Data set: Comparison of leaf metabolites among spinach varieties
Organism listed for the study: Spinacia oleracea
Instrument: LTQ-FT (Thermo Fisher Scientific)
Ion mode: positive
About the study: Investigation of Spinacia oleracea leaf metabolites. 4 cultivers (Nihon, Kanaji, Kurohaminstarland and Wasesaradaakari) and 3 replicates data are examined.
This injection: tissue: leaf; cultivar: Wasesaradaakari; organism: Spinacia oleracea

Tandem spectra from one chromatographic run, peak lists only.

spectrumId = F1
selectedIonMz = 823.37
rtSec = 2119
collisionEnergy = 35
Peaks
    279.15 | 4
    301.32 | 8
    359.20 | 10
    452.11 | 2
    475.12 | 4
    511.69 | 3
    522.33 | 5
    548.61 | 16
    553.50 | 100
    584.22 | 18
    585.30 | 10
    601.49 | 4
    611.31 | 7
    627.34 | 4
    639.31 | 2
    659.30 | 1
    668.11 | 6
    669.58 | 5
    681.52 | 2
    683.86 | 8
    694.91 | 6
    700.56 | 4
    737.81 | 11
    747.25 | 4
    759.31 | 7
    763.52 | 32
    764.26 | 16
    767.37 | 3
    784.33 | 9
    796.78 | 31
    803.53 | 12
    810.89 | 7

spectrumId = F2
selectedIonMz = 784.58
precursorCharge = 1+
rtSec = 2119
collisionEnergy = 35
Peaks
    265.35 | 9
    420.10 | 11
    443.58 | 23
    454.05 | 55
    500.37 | 4
    502.40 | 100
    504.56 | 57
    520.47 | 18
    521.22 | 4
    522.32 | 34
    553.41 | 43
    599.35 | 24
    601.46 | 9
    717.57 | 39
    743.44 | 7
    756.90 | 13
    766.56 | 22

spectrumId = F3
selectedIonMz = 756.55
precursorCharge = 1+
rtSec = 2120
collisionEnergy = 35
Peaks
    244.21 | 16
    252.07 | 33
    263.09 | 19
    330.14 | 8
    445.19 | 39
    455.14 | 22
    478.19 | 63
    496.43 | 89
    500.42 | 100
    517.53 | 15
    568.99 | 7
    573.40 | 31
    710.22 | 5
    737.89 | 23

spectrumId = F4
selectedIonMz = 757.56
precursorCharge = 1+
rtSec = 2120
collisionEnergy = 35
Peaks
    376.66 | 9
    411.30 | 6
    427.33 | 6
    442.40 | 3
    453.09 | 4
    455.95 | 14
    478.49 | 31
    479.33 | 10
    496.30 | 28
    497.23 | 23
    500.30 | 100
    501.47 | 12
    502.42 | 3
    519.39 | 9
    573.82 | 4
    583.44 | 5
    595.52 | 20
    600.67 | 3
    601.32 | 3
    607.14 | 3
    636.28 | 4
    667.35 | 11
    739.26 | 5

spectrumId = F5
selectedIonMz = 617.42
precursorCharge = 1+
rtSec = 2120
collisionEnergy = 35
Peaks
    181.12 | 2
    197.24 | 4
    203.38 | 1
    209.32 | 2
    221.15 | 13
    223.43 | 3
    225.22 | 4
    233.34 | 1
    235.16 | 2
    247.18 | 2
    260.95 | 1
    267.15 | 2
    275.30 | 2
    287.02 | 1
    291.40 | 2
    299.23 | 4
    311.32 | 2
    313.09 | 1
    317.13 | 2
    331.36 | 2
    335.17 | 2
    364.21 | 1
    373.26 | 2
    390.18 | 2
    391.20 | 2
    431.26 | 2
    459.25 | 2
    472.42 | 2
    511.21 | 2
    525.27 | 100
    543.30 | 2
    548.78 | 2
    559.36 | 1
    563.38 | 3
    581.42 | 8
    599.32 | 27

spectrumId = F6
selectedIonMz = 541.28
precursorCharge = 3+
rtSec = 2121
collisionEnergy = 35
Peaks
    404.80 | 1
    456.22 | 1
    482.08 | 2
    491.35 | 11
    497.69 | 4
    498.40 | 2
    509.61 | 8
    525.02 | 1
    525.64 | 4
    582.62 | 1
    626.46 | 2
    680.08 | 6
    736.52 | 100
    737.38 | 2

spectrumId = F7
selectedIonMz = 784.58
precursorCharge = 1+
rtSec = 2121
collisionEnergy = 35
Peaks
    367.04 | 37
    426.15 | 12
    443.16 | 16
    445.55 | 38
    453.31 | 41
    461.32 | 36
    478.52 | 11
    501.33 | 18
    502.42 | 98
    504.18 | 55
    520.15 | 100
    520.96 | 15
    522.55 | 51
    553.35 | 39
    599.57 | 34
    603.45 | 33
    626.55 | 14
    637.83 | 31
    643.52 | 8
    686.40 | 30
    720.49 | 9
    738.54 | 11
    766.01 | 38
    767.67 | 10

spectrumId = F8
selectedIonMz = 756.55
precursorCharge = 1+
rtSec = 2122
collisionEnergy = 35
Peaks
    315.22 | 30
    478.52 | 66
    496.31 | 83
    500.35 | 100
    518.13 | 26
    573.68 | 25
    609.27 | 43
    615.42 | 22
    692.51 | 15
    710.11 | 15
    736.95 | 8

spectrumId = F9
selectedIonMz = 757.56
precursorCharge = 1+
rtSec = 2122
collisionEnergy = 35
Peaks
    275.15 | 8
    284.99 | 5
    314.36 | 2
    327.28 | 5
    417.38 | 8
    421.91 | 2
    451.46 | 3
    478.40 | 59
    479.58 | 22
    495.42 | 5
    496.29 | 64
    497.60 | 3
    500.45 | 100
    501.14 | 17
    501.81 | 2
    503.46 | 5
    518.28 | 5
    520.56 | 6
    565.32 | 3
    573.18 | 4
    595.12 | 4
    599.20 | 3
    657.34 | 20
    659.33 | 4
    681.60 | 4
    704.30 | 7
    705.43 | 9
    729.39 | 9
    739.38 | 7

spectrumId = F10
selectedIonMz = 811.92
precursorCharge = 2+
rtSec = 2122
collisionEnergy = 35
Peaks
    538.24 | 3
    666.16 | 8
    666.83 | 12
    667.51 | 2
    671.74 | 4
    672.77 | 2
    679.77 | 10
    680.78 | 74
    681.97 | 3
    722.76 | 5
    723.43 | 15
    724.10 | 2
    727.96 | 7
    728.81 | 3
    736.65 | 40
    737.43 | 100
    738.35 | 7
    788.21 | 2
    788.85 | 22
    789.60 | 5
    793.83 | 4
    794.49 | 12
    917.80 | 2
    995.48 | 5
    996.53 | 2
    1065.48 | 3
    1066.46 | 7
    1067.58 | 9
    1164.48 | 7
    1165.47 | 13
    1166.58 | 13
    1167.75 | 4
    1222.43 | 5
    1223.58 | 7
    1224.50 | 3
    1360.81 | 2

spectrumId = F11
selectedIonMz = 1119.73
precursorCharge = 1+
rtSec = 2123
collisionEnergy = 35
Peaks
    486.99 | 54
    862.65 | 42
    943.12 | 29
    972.23 | 58
    1079.21 | 64
    1101.16 | 100

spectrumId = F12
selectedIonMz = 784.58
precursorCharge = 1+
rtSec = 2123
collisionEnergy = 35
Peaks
    325.25 | 11
    454.25 | 36
    502.33 | 100
    503.34 | 13
    504.33 | 23
    520.37 | 68
    521.18 | 11
    521.90 | 11
    522.50 | 47
    553.69 | 27
    599.80 | 14
    601.23 | 8
    631.36 | 6
    681.37 | 35

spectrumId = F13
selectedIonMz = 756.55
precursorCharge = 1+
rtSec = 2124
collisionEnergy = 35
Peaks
    478.34 | 19
    491.17 | 6
    496.23 | 66
    500.44 | 100
    517.76 | 12
    573.29 | 17
    579.76 | 37
    608.54 | 20
    609.20 | 15
    631.32 | 8
    658.32 | 10
    682.98 | 22
    726.05 | 14

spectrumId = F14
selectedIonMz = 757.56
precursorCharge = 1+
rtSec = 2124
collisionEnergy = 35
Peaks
    290.25 | 5
    461.35 | 10
    478.41 | 100
    479.38 | 8
    496.14 | 59
    497.21 | 63
    500.34 | 69
    501.61 | 57
    502.49 | 7
    520.65 | 10
    530.94 | 8
    531.61 | 15
    573.26 | 19
    574.66 | 7
    595.36 | 8
    603.46 | 9
    635.38 | 7
    667.31 | 7
    703.71 | 25
    710.29 | 21
    711.52 | 6
    739.11 | 19
    748.47 | 17

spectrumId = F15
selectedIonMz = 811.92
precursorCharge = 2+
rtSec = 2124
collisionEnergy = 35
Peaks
    308.22 | 4
    538.47 | 3
    611.88 | 2
    666.07 | 8
    666.95 | 11
    680.22 | 35
    680.83 | 40
    681.45 | 14
    722.59 | 6
    723.53 | 15
    728.24 | 5
    736.84 | 59
    737.48 | 100
    738.45 | 4
    779.92 | 2
    781.17 | 2
    788.92 | 29
    794.08 | 19
    802.30 | 4
    803.04 | 2
    994.40 | 3
    995.44 | 3
    996.48 | 2
    1065.54 | 4
    1066.47 | 7
    1067.52 | 8
    1138.55 | 2
    1164.67 | 9
    1165.52 | 14
    1166.55 | 19
    1167.43 | 5
    1221.63 | 5
    1222.63 | 5
    1223.53 | 7
    1224.70 | 3
    1360.56 | 3

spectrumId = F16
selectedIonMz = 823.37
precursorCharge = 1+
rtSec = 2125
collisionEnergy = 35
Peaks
    309.23 | 2
    386.19 | 1
    393.56 | 2
    463.64 | 1
    479.31 | 3
    490.06 | 1
    516.75 | 3
    528.64 | 7
    540.92 | 1
    547.28 | 10
    550.86 | 4
    553.46 | 100
    554.70 | 2
    586.56 | 8
    595.56 | 1
    604.97 | 1
    638.01 | 2
    661.05 | 4
    682.56 | 2
    703.28 | 3
    733.01 | 4
    750.92 | 2
    752.15 | 1
    763.32 | 13
    764.34 | 7
    784.39 | 10
    785.66 | 1
    806.06 | 1
    808.36 | 2
    810.59 | 6
    811.41 | 7

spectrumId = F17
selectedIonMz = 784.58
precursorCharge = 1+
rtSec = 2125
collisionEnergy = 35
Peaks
    397.45 | 44
    502.36 | 32
    503.23 | 12
    504.30 | 100
    538.30 | 4
    549.27 | 49
    601.44 | 13
    643.56 | 22
    766.12 | 45
    766.89 | 27

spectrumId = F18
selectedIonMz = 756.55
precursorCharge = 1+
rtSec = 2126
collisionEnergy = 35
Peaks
    328.97 | 12
    478.11 | 17
    478.72 | 3
    492.35 | 5
    496.40 | 100
    500.37 | 57
    502.29 | 2
    503.37 | 9
    573.44 | 14
    591.67 | 19
    594.37 | 8
    599.78 | 10
    600.64 | 18
    601.42 | 2
    607.36 | 6
    615.50 | 6
    635.49 | 2
    685.64 | 4

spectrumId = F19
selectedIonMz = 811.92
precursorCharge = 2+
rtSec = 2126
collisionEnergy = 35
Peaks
    308.21 | 2
    440.26 | 1
    665.77 | 3
    666.69 | 12
    667.43 | 2
    672.11 | 3
    680.18 | 22
    680.94 | 47
    723.25 | 15
    724.05 | 3
    727.71 | 2
    728.60 | 7
    736.59 | 23
    737.40 | 100
    781.20 | 1
    788.77 | 20
    789.48 | 6
    793.54 | 3
    794.27 | 10
    794.96 | 4
    802.40 | 3
    907.69 | 1
    994.36 | 1
    995.38 | 2
    996.54 | 3
    1065.51 | 3
    1066.54 | 4
    1067.43 | 5
    1164.49 | 4
    1165.64 | 11
    1166.54 | 12
    1167.64 | 4
    1221.53 | 2
    1222.57 | 6
    1223.54 | 6
    1224.59 | 1

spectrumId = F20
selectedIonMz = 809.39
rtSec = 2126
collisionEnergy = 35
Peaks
    250.43 | 5
    333.31 | 11
    351.04 | 4
    379.11 | 7
    387.51 | 6
    396.42 | 5
    474.89 | 8
    477.23 | 8
    479.37 | 7
    481.93 | 8
    492.12 | 4
    506.22 | 5
    549.21 | 4
    553.34 | 17
    600.07 | 4
    624.08 | 5
    628.42 | 5
    638.30 | 5
    640.54 | 4
    667.53 | 10
    680.17 | 13
    681.48 | 13
    697.61 | 14
    746.39 | 6
    749.47 | 7
    756.23 | 6
    759.67 | 11
    764.27 | 7
    766.48 | 11
    768.70 | 13
    772.13 | 4
    780.33 | 100
    781.41 | 40
    790.27 | 20
    791.40 | 48
    800.36 | 5

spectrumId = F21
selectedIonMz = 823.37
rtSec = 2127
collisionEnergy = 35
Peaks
    343.00 | 3
    347.27 | 1
    387.45 | 1
    412.40 | 5
    469.22 | 2
    487.06 | 2
    500.20 | 1
    548.62 | 7
    550.19 | 3
    553.43 | 100
    554.05 | 17
    575.74 | 3
    580.46 | 1
    584.32 | 1
    595.41 | 1
    600.25 | 1
    612.13 | 2
    659.19 | 3
    682.96 | 2
    694.79 | 2
    750.57 | 4
    758.89 | 1
    763.24 | 13
    763.90 | 3
    764.51 | 9
    777.82 | 3
    786.44 | 1
    797.30 | 5
    800.16 | 3
    801.96 | 5
    805.79 | 4
    806.68 | 5

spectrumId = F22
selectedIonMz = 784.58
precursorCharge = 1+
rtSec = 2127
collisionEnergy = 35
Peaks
    244.00 | 30
    331.25 | 16
    453.24 | 11
    478.14 | 21
    501.58 | 44
    502.33 | 10
    503.24 | 27
    504.38 | 100
    507.04 | 9
    520.40 | 28
    522.59 | 33
    525.88 | 16
    601.37 | 8
    643.36 | 36
    671.65 | 58
    695.54 | 9
    696.19 | 13
    709.59 | 47

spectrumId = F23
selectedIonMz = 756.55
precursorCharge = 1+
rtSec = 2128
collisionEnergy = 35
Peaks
    343.39 | 5
    344.10 | 9
    359.24 | 1
    403.16 | 3
    478.30 | 48
    479.22 | 7
    483.78 | 5
    496.39 | 66
    500.23 | 100
    518.18 | 6
    519.96 | 9
    573.46 | 13
    592.74 | 5
    600.41 | 10
    601.57 | 5
    614.76 | 10
    628.48 | 11
    658.13 | 10

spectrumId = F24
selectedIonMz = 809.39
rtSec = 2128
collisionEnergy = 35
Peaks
    252.51 | 14
    267.56 | 7
    273.87 | 10
    387.32 | 16
    410.85 | 11
    464.07 | 18
    476.21 | 12
    477.17 | 8
    478.58 | 14
    479.52 | 10
    492.76 | 29
    509.50 | 19
    546.68 | 7
    553.54 | 15
    598.67 | 11
    635.54 | 7
    665.56 | 14
    667.67 | 38
    668.41 | 17
    678.68 | 12
    679.99 | 32
    680.60 | 7
    681.47 | 21
    722.35 | 13
    740.65 | 14
    752.28 | 7
    756.32 | 14
    760.52 | 9
    763.34 | 16
    764.23 | 17
    767.64 | 20
    774.24 | 21
    780.38 | 84
    781.48 | 100
    790.35 | 21
    791.36 | 62

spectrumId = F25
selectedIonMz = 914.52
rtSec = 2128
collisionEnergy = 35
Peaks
    607.45 | 44
    649.29 | 100
    732.71 | 75
    734.46 | 48
    752.23 | 50
    798.38 | 84
    896.39 | 47

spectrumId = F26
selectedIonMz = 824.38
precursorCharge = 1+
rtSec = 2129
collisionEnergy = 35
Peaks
    294.34 | 8
    435.51 | 12
    478.49 | 58
    500.21 | 19
    540.39 | 6
    554.08 | 30
    554.99 | 36
    556.36 | 29
    568.23 | 15
    573.40 | 10
    626.59 | 30
    647.33 | 25
    683.48 | 25
    685.52 | 35
    691.73 | 28
    764.27 | 9
    765.37 | 100
    778.64 | 54
    780.22 | 32
    784.60 | 33
    785.80 | 17
    805.76 | 14
    806.92 | 36

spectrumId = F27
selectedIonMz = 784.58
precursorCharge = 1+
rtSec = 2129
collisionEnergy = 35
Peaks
    319.35 | 10
    403.31 | 15
    438.31 | 38
    453.00 | 41
    454.39 | 23
    502.34 | 49
    503.55 | 16
    504.25 | 100
    505.47 | 13
    520.10 | 11
    522.24 | 88
    594.67 | 35
    599.25 | 25
    698.68 | 7
    712.33 | 18
    723.95 | 36
    725.24 | 50
    750.35 | 15
    765.62 | 65
    766.64 | 57

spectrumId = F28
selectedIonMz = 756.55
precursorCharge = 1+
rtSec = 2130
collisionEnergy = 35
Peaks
    359.45 | 2
    405.25 | 7
    419.40 | 2
    434.40 | 16
    441.07 | 9
    478.29 | 29
    492.59 | 9
    496.13 | 60
    500.41 | 100
    506.16 | 6
    518.27 | 24
    530.40 | 5
    573.56 | 27
    599.06 | 6
    599.66 | 5
    613.03 | 7
    644.72 | 11
    671.30 | 12
    703.25 | 6
    710.38 | 6

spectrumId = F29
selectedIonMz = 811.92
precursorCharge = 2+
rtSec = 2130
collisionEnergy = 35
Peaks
    308.03 | 2
    665.99 | 3
    666.69 | 9
    667.38 | 3
    680.17 | 18
    680.92 | 43
    682.02 | 1
    683.22 | 2
    722.74 | 5
    723.44 | 12
    728.24 | 6
    728.87 | 3
    737.12 | 100
    737.93 | 19
    764.75 | 1
    780.37 | 1
    788.82 | 16
    789.46 | 5
    794.09 | 8
    795.04 | 2
    802.45 | 2
    994.37 | 2
    995.41 | 3
    996.53 | 3
    1065.38 | 3
    1066.38 | 5
    1067.50 | 7
    1068.59 | 1
    1164.46 | 5
    1165.45 | 9
    1166.51 | 15
    1167.64 | 3
    1221.54 | 2
    1222.49 | 4
    1223.45 | 6
    1360.34 | 2

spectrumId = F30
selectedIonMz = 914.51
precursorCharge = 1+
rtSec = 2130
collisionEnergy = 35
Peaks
    809.73 | 93
    896.27 | 100
    898.57 | 33

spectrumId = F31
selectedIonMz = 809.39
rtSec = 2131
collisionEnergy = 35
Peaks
    251.18 | 7
    351.97 | 6
    362.15 | 13
    368.38 | 16
    396.08 | 6
    468.90 | 8
    477.74 | 6
    479.43 | 9
    492.36 | 9
    553.64 | 15
    602.15 | 6
    611.44 | 12
    635.36 | 9
    658.43 | 8
    664.55 | 5
    667.47 | 20
    678.91 | 6
    680.35 | 21
    681.28 | 22
    697.45 | 12
    699.40 | 9
    722.21 | 8
    727.42 | 4
    728.89 | 6
    733.92 | 7
    741.46 | 7
    749.34 | 11
    750.58 | 10
    756.05 | 4
    765.52 | 7
    780.42 | 100
    781.40 | 49
    786.97 | 7
    790.40 | 36
    791.44 | 31
    792.42 | 18

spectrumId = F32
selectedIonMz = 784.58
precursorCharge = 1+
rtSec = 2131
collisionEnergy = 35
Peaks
    445.14 | 2
    453.50 | 5
    454.18 | 3
    502.35 | 100
    504.44 | 14
    520.39 | 26
    522.12 | 51
    553.68 | 15
    593.30 | 5
    599.33 | 6
    626.69 | 2
    643.11 | 4
    644.68 | 10
    671.43 | 3
    681.89 | 16
    691.86 | 9
    748.23 | 16

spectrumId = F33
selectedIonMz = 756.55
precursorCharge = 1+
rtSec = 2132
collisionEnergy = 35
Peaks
    258.19 | 4
    314.97 | 5
    329.26 | 16
    333.36 | 10
    359.37 | 10
    400.25 | 2
    421.91 | 13
    476.48 | 8
    478.42 | 100
    491.38 | 9
    492.31 | 2
    496.23 | 80
    500.41 | 84
    502.49 | 17
    505.27 | 10
    507.84 | 13
    517.97 | 11
    524.29 | 12
    595.24 | 5
    599.62 | 9
    600.40 | 3
    601.20 | 18
    709.98 | 16
    711.65 | 5
    723.78 | 6
    724.39 | 9
    728.33 | 11

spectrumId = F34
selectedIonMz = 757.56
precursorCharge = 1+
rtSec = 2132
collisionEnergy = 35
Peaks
    347.33 | 3
    438.51 | 5
    448.27 | 9
    449.21 | 21
    478.42 | 29
    479.34 | 9
    480.54 | 7
    493.35 | 16
    496.25 | 100
    497.19 | 25
    500.27 | 96
    501.29 | 44
    518.19 | 8
    519.38 | 8
    543.55 | 10
    573.42 | 10
    584.99 | 18
    595.43 | 28
    610.06 | 23
    628.49 | 13
    640.15 | 8
    712.21 | 18

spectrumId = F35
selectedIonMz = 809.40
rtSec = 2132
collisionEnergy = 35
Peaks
    319.17 | 9
    379.10 | 10
    411.52 | 6
    436.24 | 21
    464.56 | 12
    478.25 | 16
    479.59 | 8
    481.59 | 9
    492.15 | 22
    521.28 | 10
    526.30 | 6
    553.28 | 21
    562.28 | 9
    567.24 | 6
    569.63 | 9
    575.45 | 9
    597.45 | 6
    615.44 | 12
    663.23 | 15
    664.39 | 16
    667.39 | 36
    680.27 | 25
    681.08 | 12
    691.88 | 7
    697.40 | 12
    701.38 | 7
    746.30 | 9
    747.15 | 12
    748.41 | 12
    756.65 | 7
    774.26 | 8
    780.37 | 100
    781.45 | 61
    790.34 | 31
    791.42 | 52
    792.37 | 15

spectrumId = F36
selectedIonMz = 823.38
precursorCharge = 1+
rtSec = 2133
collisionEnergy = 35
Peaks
    394.10 | 1
    493.07 | 3
    500.23 | 2
    502.10 | 1
    547.94 | 2
    548.60 | 27
    549.25 | 4
    553.36 | 100
    554.08 | 20
    561.27 | 2
    574.31 | 1
    603.34 | 1
    663.32 | 1
    681.71 | 2
    692.53 | 2
    725.84 | 3
    763.30 | 3
    764.25 | 8
    784.48 | 5
    785.55 | 1
    791.23 | 1
    805.82 | 5
    807.02 | 1
    808.39 | 3
    810.52 | 4
    811.57 | 3

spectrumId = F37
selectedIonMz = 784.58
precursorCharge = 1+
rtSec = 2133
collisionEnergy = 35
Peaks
    381.42 | 20
    452.87 | 9
    502.44 | 100
    504.43 | 35
    506.17 | 5
    507.01 | 5
    520.42 | 35
    522.43 | 8
    601.15 | 3
    609.56 | 10
    622.69 | 6
    643.45 | 19
    671.62 | 11
    727.09 | 3
    751.84 | 58
    764.64 | 8

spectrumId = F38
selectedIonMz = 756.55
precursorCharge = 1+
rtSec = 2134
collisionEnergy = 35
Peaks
    341.38 | 12
    359.29 | 3
    397.98 | 9
    419.40 | 18
    426.06 | 4
    477.78 | 10
    478.56 | 29
    491.04 | 5
    496.40 | 46
    500.31 | 100
    545.86 | 10
    569.05 | 13
    571.70 | 7
    573.33 | 2
    599.41 | 14
    601.06 | 5
    609.01 | 38
    634.56 | 7
    642.40 | 7
    644.84 | 4
    700.54 | 23

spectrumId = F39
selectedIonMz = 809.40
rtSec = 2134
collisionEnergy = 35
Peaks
    379.00 | 11
    387.42 | 8
    396.23 | 8
    413.44 | 8
    414.44 | 6
    477.11 | 9
    478.39 | 17
    496.19 | 9
    517.44 | 10
    518.24 | 7
    547.41 | 5
    552.21 | 5
    601.69 | 6
    611.82 | 6
    648.39 | 9
    667.49 | 16
    668.71 | 5
    680.37 | 26
    681.50 | 15
    697.43 | 25
    698.41 | 12
    721.62 | 6
    729.03 | 5
    731.20 | 5
    735.86 | 18
    747.71 | 6
    748.37 | 7
    763.31 | 9
    764.62 | 10
    766.09 | 13
    775.43 | 21
    780.36 | 100
    781.50 | 36
    790.33 | 15
    791.51 | 31
    792.33 | 6

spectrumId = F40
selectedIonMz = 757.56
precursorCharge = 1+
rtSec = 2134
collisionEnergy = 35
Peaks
    336.37 | 2
    337.27 | 3
    405.16 | 4
    442.11 | 3
    478.16 | 35
    492.24 | 5
    494.45 | 8
    496.62 | 45
    497.56 | 5
    500.38 | 100
    501.39 | 23
    502.42 | 2
    506.42 | 1
    518.32 | 7
    553.52 | 45
    573.75 | 5
    595.40 | 7
    602.39 | 3
    616.83 | 6
    734.70 | 17
    739.08 | 13
